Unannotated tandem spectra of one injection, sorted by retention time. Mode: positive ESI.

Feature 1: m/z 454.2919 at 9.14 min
113.129:26 121.064:30 152.059:27 165.086:29 168.111:28 243.120:35 254.131:28 272.955:26 283.171:26 320.982:40 389.202:41 416.001:27 451.289:100 452.287:43

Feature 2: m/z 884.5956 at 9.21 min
139.119:8 147.083:6 149.097:6 218.922:6 233.189:19 235.022:8 279.948:6 301.163:6 322.873:6 331.176:6 548.910:6 714.708:6 868.563:6 884.596:100

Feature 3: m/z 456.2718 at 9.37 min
89.060:13 133.092:14 165.092:13 169.081:12 221.140:17 232.087:10 248.129:18 389.207:26 389.715:21 395.737:10 407.297:13 453.240:16 453.753:19 456.267:100

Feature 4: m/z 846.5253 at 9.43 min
166.095:7 202.080:11 277.216:8 536.004:7 551.333:8 567.304:8 582.762:6 595.317:7 713.438:7 773.404:13 808.002:10 842.571:14 843.588:13 846.527:100

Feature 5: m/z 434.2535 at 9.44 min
89.062:13 133.094:11 157.000:10 166.089:12 175.088:11 205.035:11 252.967:10 327.961:10 336.176:9 367.198:11 403.214:14 415.243:12 417.254:22 434.259:100

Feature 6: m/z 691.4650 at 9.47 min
87.045:24 89.054:29 131.076:19 133.083:16 165.093:11 177.105:18 277.216:26 299.177:11 534.154:13 625.399:13 637.123:14 648.439:12 688.376:17 691.468:100

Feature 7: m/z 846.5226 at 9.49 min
140.069:8 199.092:10 257.161:6 287.148:12 331.163:13 595.397:7 616.358:7 741.943:8 773.422:7 780.527:7 807.996:14 842.505:7 842.594:8 846.519:100

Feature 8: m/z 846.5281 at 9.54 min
89.061:12 233.188:7 259.114:10 407.124:7 408.999:8 507.272:10 512.906:6 551.296:6 595.337:12 611.319:9 807.966:7 842.577:10 843.587:11 846.526:100

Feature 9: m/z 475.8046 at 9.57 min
121.068:44 124.080:42 133.085:84 165.097:68 166.099:53 167.096:63 210.118:56 277.213:55 408.752:42 411.229:100 411.726:73 464.806:44 467.287:40 467.783:57

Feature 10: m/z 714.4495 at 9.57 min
199.093:3 201.077:4 216.112:3 235.194:4 243.124:6 257.139:3 291.133:3 347.171:3 375.214:3 378.184:3 435.216:3 463.242:5 641.355:3 714.449:100

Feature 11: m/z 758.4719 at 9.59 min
133.086:2 185.080:2 199.093:4 202.083:4 234.197:3 243.107:2 262.108:3 419.228:3 737.508:4 754.516:7 755.446:3 755.522:3 756.542:3 758.474:100

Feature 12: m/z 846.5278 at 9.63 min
143.982:6 185.062:6 188.062:6 209.119:11 217.123:7 306.144:6 348.913:7 373.103:7 532.831:7 595.322:7 808.015:9 842.578:24 843.533:7 846.526:100

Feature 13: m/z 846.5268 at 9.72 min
103.038:10 199.095:18 233.184:8 436.123:8 479.241:13 688.076:8 713.437:15 731.995:8 807.977:11 808.028:9 842.577:28 843.515:12 843.584:17 846.532:100

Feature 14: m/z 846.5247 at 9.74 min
87.045:5 88.045:8 117.095:6 133.084:6 180.054:5 328.212:6 390.767:6 583.731:5 611.325:5 649.153:5 808.030:13 842.577:15 843.592:14 846.527:100

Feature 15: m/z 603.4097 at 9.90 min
133.086:21 166.093:23 177.107:32 200.952:14 221.137:15 233.188:45 259.198:17 315.189:19 321.243:19 471.334:18 491.293:25 529.833:15 559.392:21 603.415:100

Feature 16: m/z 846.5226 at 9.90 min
134.084:6 185.075:7 199.094:6 234.196:5 243.113:8 308.857:5 326.938:5 331.173:6 384.877:5 519.161:4 808.015:6 809.014:5 842.578:18 846.525:100

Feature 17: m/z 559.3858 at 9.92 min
121.042:11 121.065:28 133.088:51 151.077:11 191.105:13 201.939:18 233.190:69 239.139:22 277.216:55 321.698:11 436.804:12 447.220:11 447.257:42 559.389:100

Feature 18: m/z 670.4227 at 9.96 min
89.073:2 169.087:3 215.086:3 232.091:3 262.101:2 271.155:3 391.189:2 462.851:2 494.746:2 557.293:2 574.693:2 667.459:2 668.461:3 670.420:100

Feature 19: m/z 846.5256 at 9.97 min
171.052:5 243.121:6 248.904:5 301.165:6 419.247:5 435.250:5 449.249:6 479.275:7 608.758:6 808.014:7 825.529:7 826.550:5 842.569:10 846.523:100

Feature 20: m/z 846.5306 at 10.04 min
199.073:5 199.095:4 235.196:5 248.212:4 288.143:4 389.223:5 713.438:8 728.662:5 807.987:7 842.572:15 843.568:5 843.635:4 844.733:4 846.529:100

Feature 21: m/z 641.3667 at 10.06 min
132.991:12 165.087:10 248.910:10 288.934:11 352.186:11 395.904:12 405.223:10 525.293:10 555.601:10 582.299:13 606.394:10 637.441:10 639.369:61 641.373:100

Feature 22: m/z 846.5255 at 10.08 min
121.059:8 277.222:10 278.221:8 463.246:8 595.330:8 611.319:8 713.450:7 808.003:14 808.042:8 841.571:10 842.575:16 843.507:9 843.591:10 846.529:100

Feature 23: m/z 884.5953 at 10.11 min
93.069:6 119.083:6 121.068:7 133.083:12 147.083:16 175.105:7 233.187:27 247.206:8 306.056:7 396.202:8 595.354:7 729.810:7 817.444:9 884.594:100

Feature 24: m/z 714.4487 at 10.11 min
171.070:3 199.098:3 215.080:3 235.196:3 246.105:4 287.147:4 331.186:2 375.195:4 419.229:4 463.255:5 479.246:5 601.322:4 711.495:5 714.446:100

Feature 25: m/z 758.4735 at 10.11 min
133.086:4 171.060:4 234.193:4 279.232:4 347.164:2 419.212:4 479.244:4 507.273:3 715.883:2 737.499:5 754.521:5 754.551:5 755.549:6 758.477:100

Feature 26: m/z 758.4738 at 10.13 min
155.057:3 171.058:3 232.898:3 243.119:4 265.111:3 287.148:5 523.274:4 565.057:3 645.338:4 754.520:9 755.455:3 755.534:10 756.484:3 758.475:100

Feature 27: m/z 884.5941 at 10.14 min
89.062:7 147.083:6 149.099:5 177.111:7 221.137:6 233.190:14 234.191:6 277.217:16 365.268:6 729.417:5 859.991:5 868.576:8 881.314:5 884.596:100

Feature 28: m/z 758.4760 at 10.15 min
89.059:3 171.069:3 235.196:2 243.119:3 246.107:4 261.092:2 278.218:3 287.147:2 419.220:3 685.382:3 754.455:2 754.527:5 755.524:11 758.474:100

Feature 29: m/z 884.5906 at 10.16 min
89.057:11 133.087:6 233.198:10 234.192:7 269.946:8 277.213:13 312.778:7 369.056:6 463.271:9 626.154:6 757.448:7 790.990:7 867.562:11 884.593:100

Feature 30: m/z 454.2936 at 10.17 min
133.085:81 177.118:24 232.128:32 254.148:25 284.211:29 293.192:26 304.196:26 363.192:32 379.203:25 389.719:32 390.218:25 445.280:39 451.288:100 452.235:34

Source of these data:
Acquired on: maXis 4G
Sample: run type: blank
Project: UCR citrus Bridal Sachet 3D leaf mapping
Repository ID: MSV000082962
